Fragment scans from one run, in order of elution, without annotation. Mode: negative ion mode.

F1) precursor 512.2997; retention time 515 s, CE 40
medium [4 to 15%]: m/z 238.936,390.480,112.985,303.892,224.072,223.838,190.069
strong [15 to 50%]: m/z 102.956
very strong [over 50%]: m/z 227.201,452.281,300.978

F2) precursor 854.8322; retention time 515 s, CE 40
medium [4 to 15%]: m/z 409.790,363.330,516.028,141.957,282.690,87.018
strong [15 to 50%]: m/z 712.861,301.020
very strong [over 50%]: m/z 300.977

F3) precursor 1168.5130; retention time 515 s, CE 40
strong [15 to 50%]: m/z 301.017,710.415,710.546,112.985,533.170,471.450,138.174,143.859
very strong [over 50%]: m/z 300.975

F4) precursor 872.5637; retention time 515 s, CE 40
strong [15 to 50%]: m/z 710.519,610.575,766.606,62.046
very strong [over 50%]: m/z 300.972,301.015

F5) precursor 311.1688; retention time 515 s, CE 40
weak [up to 4%]: m/z 243.197,216.010
medium [4 to 15%]: m/z 184.019,118.965,242.943
strong [15 to 50%]: m/z 146.960,183.012
very strong [over 50%]: m/z 311.169,174.955

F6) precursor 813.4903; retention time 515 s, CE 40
medium [4 to 15%]: m/z 283.719,308.147,172.212
strong [15 to 50%]: m/z 279.236,300.972,301.009
very strong [over 50%]: m/z 214.930,214.903

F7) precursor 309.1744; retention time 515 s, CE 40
weak [up to 4%]: m/z 240.990,209.120,174.957,146.961,301.776,148.154,64.094
medium [4 to 15%]: m/z 301.001,110.976,288.995,240.935,172.942,112.986,213.948,268.987,79.957,291.201,204.990
strong [15 to 50%]: m/z 96.959,104.953,213.922
very strong [over 50%]: m/z 309.174

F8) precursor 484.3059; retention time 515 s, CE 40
medium [4 to 15%]: m/z 354.208,146.827
strong [15 to 50%]: m/z 484.307,189.019
very strong [over 50%]: m/z 312.291,301.002

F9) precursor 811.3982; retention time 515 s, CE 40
medium [4 to 15%]: m/z 128.865,708.321,81.936
strong [15 to 50%]: m/z 710.440,300.962,449.287,129.858,62.890
very strong [over 50%]: m/z 301.004

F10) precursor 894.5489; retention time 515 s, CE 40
medium [4 to 15%]: m/z 112.986,531.337,779.003,336.761,770.230,307.116,319.225
strong [15 to 50%]: m/z 712.839
very strong [over 50%]: m/z 300.988

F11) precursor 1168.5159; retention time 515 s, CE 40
medium [4 to 15%]: m/z 151.634,157.447,208.346
strong [15 to 50%]: m/z 710.767
very strong [over 50%]: m/z 300.996

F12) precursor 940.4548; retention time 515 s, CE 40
strong [15 to 50%]: m/z 710.660,819.200,847.367
very strong [over 50%]: m/z 301.013,300.959

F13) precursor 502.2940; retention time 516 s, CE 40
weak [up to 4%]: m/z 168.042
medium [4 to 15%]: m/z 300.985,224.070
strong [15 to 50%]: m/z 78.958
very strong [over 50%]: m/z 277.218,502.295

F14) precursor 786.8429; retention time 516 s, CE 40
strong [15 to 50%]: m/z 301.017,711.120,432.955,562.115,195.925,91.097
very strong [over 50%]: m/z 300.975

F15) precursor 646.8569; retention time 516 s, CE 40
medium [4 to 15%]: m/z 503.115,496.619,340.486,172.520,105.333
strong [15 to 50%]: m/z 62.625,300.963
very strong [over 50%]: m/z 301.007

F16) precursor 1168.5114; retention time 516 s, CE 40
strong [15 to 50%]: m/z 528.088,388.784,889.994,765.954,474.174
very strong [over 50%]: m/z 300.976

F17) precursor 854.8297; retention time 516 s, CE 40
strong [15 to 50%]: m/z 300.936,301.056,495.498,542.662,631.330,605.296,93.929,162.916
very strong [over 50%]: m/z 300.992

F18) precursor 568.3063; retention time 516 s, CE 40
medium [4 to 15%]: m/z 534.326,143.046,145.179,102.957
strong [15 to 50%]: m/z 128.035,214.751,301.010
very strong [over 50%]: m/z 568.307

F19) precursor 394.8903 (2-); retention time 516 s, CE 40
medium [4 to 15%]: m/z 215.666,300.972,301.009,174.957,62.397,206.988,270.999,89.676,293.294,75.651,344.742,315.998,112.986,190.995,64.420,196.441
strong [15 to 50%]: m/z 215.691,258.919
very strong [over 50%]: m/z 190.928,146.938,102.948

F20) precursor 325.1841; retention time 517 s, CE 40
weak [up to 4%]: m/z 159.184,284.994,95.066,73.895,214.143
medium [4 to 15%]: m/z 197.028,300.990,149.098,304.989,264.991
strong [15 to 50%]: m/z 183.012
very strong [over 50%]: m/z 325.184

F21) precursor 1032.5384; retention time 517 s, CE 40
strong [15 to 50%]: m/z 112.985,291.212,229.031
very strong [over 50%]: m/z 301.000

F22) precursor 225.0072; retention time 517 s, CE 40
weak [up to 4%]: m/z 205.008,179.057,93.001,111.006,92.995,156.991
medium [4 to 15%]: m/z 157.013,74.990,214.018,150.989,176.997,185.003
strong [15 to 50%]: m/z 213.993,89.023,204.990
very strong [over 50%]: m/z 225.009,208.976

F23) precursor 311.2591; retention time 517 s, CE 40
medium [4 to 15%]: m/z 184.019,242.943,118.965
strong [15 to 50%]: m/z 183.011,311.257
very strong [over 50%]: m/z 174.955,146.960

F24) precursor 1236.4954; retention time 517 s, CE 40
strong [15 to 50%]: m/z 300.959,713.191,1174.986,112.984,180.197,160.838
very strong [over 50%]: m/z 301.013

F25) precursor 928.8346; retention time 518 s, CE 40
medium [4 to 15%]: m/z 521.983,468.157,595.907,479.834,86.899,193.999
strong [15 to 50%]: m/z 710.589
very strong [over 50%]: m/z 300.997

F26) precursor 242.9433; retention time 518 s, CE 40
medium [4 to 15%]: m/z 118.965
very strong [over 50%]: m/z 174.955,146.960

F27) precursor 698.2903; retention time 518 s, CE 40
strong [15 to 50%]: m/z 551.158,180.973,227.760,460.219,488.971,495.044,102.040
very strong [over 50%]: m/z 112.984,300.996,217.269

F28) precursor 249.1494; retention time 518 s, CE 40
weak [up to 4%]: m/z 180.973
medium [4 to 15%]: m/z 205.159
strong [15 to 50%]: m/z 249.150
very strong [over 50%]: m/z 112.985

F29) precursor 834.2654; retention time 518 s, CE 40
strong [15 to 50%]: m/z 710.735,78.958,255.237,301.018,453.370,307.734,594.023,89.970,340.843,68.994,61.074,142.947
very strong [over 50%]: m/z 300.977

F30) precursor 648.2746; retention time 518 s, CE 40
medium [4 to 15%]: m/z 112.985,571.623,159.116,550.252
strong [15 to 50%]: m/z 300.992
very strong [over 50%]: m/z 214.189

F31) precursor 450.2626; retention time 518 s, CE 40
medium [4 to 15%]: m/z 301.017,196.040,69.031,229.051,372.205,404.425,117.094
strong [15 to 50%]: m/z 78.958,300.975
very strong [over 50%]: m/z 253.217,450.262

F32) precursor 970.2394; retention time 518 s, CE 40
strong [15 to 50%]: m/z 301.080,684.388,245.310
very strong [over 50%]: m/z 301.019,300.966

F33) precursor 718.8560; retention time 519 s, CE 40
medium [4 to 15%]: m/z 563.663,507.001,282.256,178.164,424.337
strong [15 to 50%]: m/z 709.538,174.957,709.410,592.073
very strong [over 50%]: m/z 300.994

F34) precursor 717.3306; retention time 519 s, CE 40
strong [15 to 50%]: m/z 281.254,255.237,282.255,228.778,222.890,219.770
very strong [over 50%]: m/z 300.996

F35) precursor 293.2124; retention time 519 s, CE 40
medium [4 to 15%]: m/z 252.992,178.994,233.007,140.996,154.194
strong [15 to 50%]: m/z 157.011,273.000
very strong [over 50%]: m/z 293.216,96.959,89.023

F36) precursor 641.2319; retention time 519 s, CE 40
medium [4 to 15%]: m/z 98.993,235.155,175.186,88.982,58.900
strong [15 to 50%]: m/z 300.974
very strong [over 50%]: m/z 215.083

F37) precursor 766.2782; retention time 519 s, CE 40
weak [up to 4%]: m/z 565.613,255.922,441.098,347.274,279.200
medium [4 to 15%]: m/z 78.958,710.282,301.017,112.985
strong [15 to 50%]: m/z 300.976
very strong [over 50%]: m/z 279.233

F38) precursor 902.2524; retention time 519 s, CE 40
strong [15 to 50%]: m/z 159.130,140.936,242.971,301.017,112.986,289.926
very strong [over 50%]: m/z 300.981

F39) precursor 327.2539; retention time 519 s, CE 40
weak [up to 4%]: m/z 278.989
medium [4 to 15%]: m/z 265.257,306.985,240.990
strong [15 to 50%]: m/z 300.990,146.938,102.947,190.928
very strong [over 50%]: m/z 327.254,309.244

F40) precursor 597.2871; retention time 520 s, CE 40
medium [4 to 15%]: m/z 113.024
strong [15 to 50%]: m/z 213.875,279.237,301.010,300.969
very strong [over 50%]: m/z 529.303,213.849

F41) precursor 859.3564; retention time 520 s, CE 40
strong [15 to 50%]: m/z 112.985,710.089,431.897,339.887,158.981
very strong [over 50%]: m/z 300.980

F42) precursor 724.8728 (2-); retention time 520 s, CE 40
medium [4 to 15%]: m/z 113.023,301.018,399.136,235.082,942.807,301.087,707.222,305.859,555.728,395.877,109.671
strong [15 to 50%]: m/z 280.236,678.380,300.976,415.147,416.150,101.023
very strong [over 50%]: m/z 213.416,397.135,398.139,279.233

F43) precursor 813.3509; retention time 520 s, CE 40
medium [4 to 15%]: m/z 279.234,301.015,156.955,81.002,179.013
strong [15 to 50%]: m/z 300.979,214.088
very strong [over 50%]: m/z 214.062

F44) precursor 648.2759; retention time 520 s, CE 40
medium [4 to 15%]: m/z 538.546,598.056,112.986,50.067,599.377,528.975,249.175
very strong [over 50%]: m/z 300.984

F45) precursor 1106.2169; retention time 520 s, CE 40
strong [15 to 50%]: m/z 449.787,277.976
very strong [over 50%]: m/z 300.972,909.138

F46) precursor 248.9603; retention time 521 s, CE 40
weak [up to 4%]: m/z 180.972
medium [4 to 15%]: m/z 205.159
very strong [over 50%]: m/z 112.984

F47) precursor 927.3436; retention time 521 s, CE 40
strong [15 to 50%]: m/z 710.098,196.125,93.958,382.878
very strong [over 50%]: m/z 300.968,301.014

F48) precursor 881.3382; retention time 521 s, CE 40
medium [4 to 15%]: m/z 220.791,532.181,246.892,112.105
strong [15 to 50%]: m/z 300.979
very strong [over 50%]: m/z 216.878

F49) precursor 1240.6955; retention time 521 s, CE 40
strong [15 to 50%]: m/z 277.217,502.297,710.389,263.963,633.531
very strong [over 50%]: m/z 300.985

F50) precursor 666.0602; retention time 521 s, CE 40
medium [4 to 15%]: m/z 73.049,193.067,292.112,65.902
strong [15 to 50%]: m/z 300.963,184.042
very strong [over 50%]: m/z 301.007,666.064

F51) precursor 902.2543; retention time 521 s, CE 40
strong [15 to 50%]: m/z 301.048,169.120,307.336,570.068,312.087,198.015
very strong [over 50%]: m/z 300.987

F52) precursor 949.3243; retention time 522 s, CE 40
medium [4 to 15%]: m/z 688.941,641.016,583.981,161.862,198.177
strong [15 to 50%]: m/z 214.081,300.976,301.017
very strong [over 50%]: m/z 214.108

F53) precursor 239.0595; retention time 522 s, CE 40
weak [up to 4%]: m/z 149.010
medium [4 to 15%]: m/z 112.985,218.989,91.022,74.990,190.994
very strong [over 50%]: m/z 223.028,102.956

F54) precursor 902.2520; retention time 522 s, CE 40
strong [15 to 50%]: m/z 710.370,345.684,525.066,566.733,449.724,98.890
very strong [over 50%]: m/z 300.969,301.013

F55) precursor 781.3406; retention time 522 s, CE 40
medium [4 to 15%]: m/z 756.296,362.304,87.917,97.113
strong [15 to 50%]: m/z 710.372
very strong [over 50%]: m/z 300.998

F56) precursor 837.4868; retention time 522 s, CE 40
strong [15 to 50%]: m/z 710.326,396.879
very strong [over 50%]: m/z 301.010,300.951

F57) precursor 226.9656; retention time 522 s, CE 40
weak [up to 4%]: m/z 159.007,166.994,187.002,70.998
medium [4 to 15%]: m/z 142.993,178.994,162.999,86.993,206.989,181.074,210.976,140.996,207.007,92.995
strong [15 to 50%]: m/z 114.988,102.988
very strong [over 50%]: m/z 158.978,130.983

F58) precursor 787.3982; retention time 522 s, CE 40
medium [4 to 15%]: m/z 198.851,181.221,87.014,566.212,438.916,259.942,58.993
strong [15 to 50%]: m/z 300.974,301.016
very strong [over 50%]: m/z 214.152,214.178

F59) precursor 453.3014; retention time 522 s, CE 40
weak [up to 4%]: m/z 300.989,228.205
medium [4 to 15%]: m/z 316.948
strong [15 to 50%]: m/z 248.961,180.973
very strong [over 50%]: m/z 112.985

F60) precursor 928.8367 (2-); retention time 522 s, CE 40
medium [4 to 15%]: m/z 1767.824,439.685,747.045,874.005,647.285,195.299,1296.881,474.594,1334.290,264.086
strong [15 to 50%]: m/z 711.048
very strong [over 50%]: m/z 300.995

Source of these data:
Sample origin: Triticum aestivum
Instrument: Thermo Q Exactive HF-X Orbitrap
Material: grain
Method: negative polarity, C18
Extract: 80% methanol
Strain: Zhengmai 7698
Sample: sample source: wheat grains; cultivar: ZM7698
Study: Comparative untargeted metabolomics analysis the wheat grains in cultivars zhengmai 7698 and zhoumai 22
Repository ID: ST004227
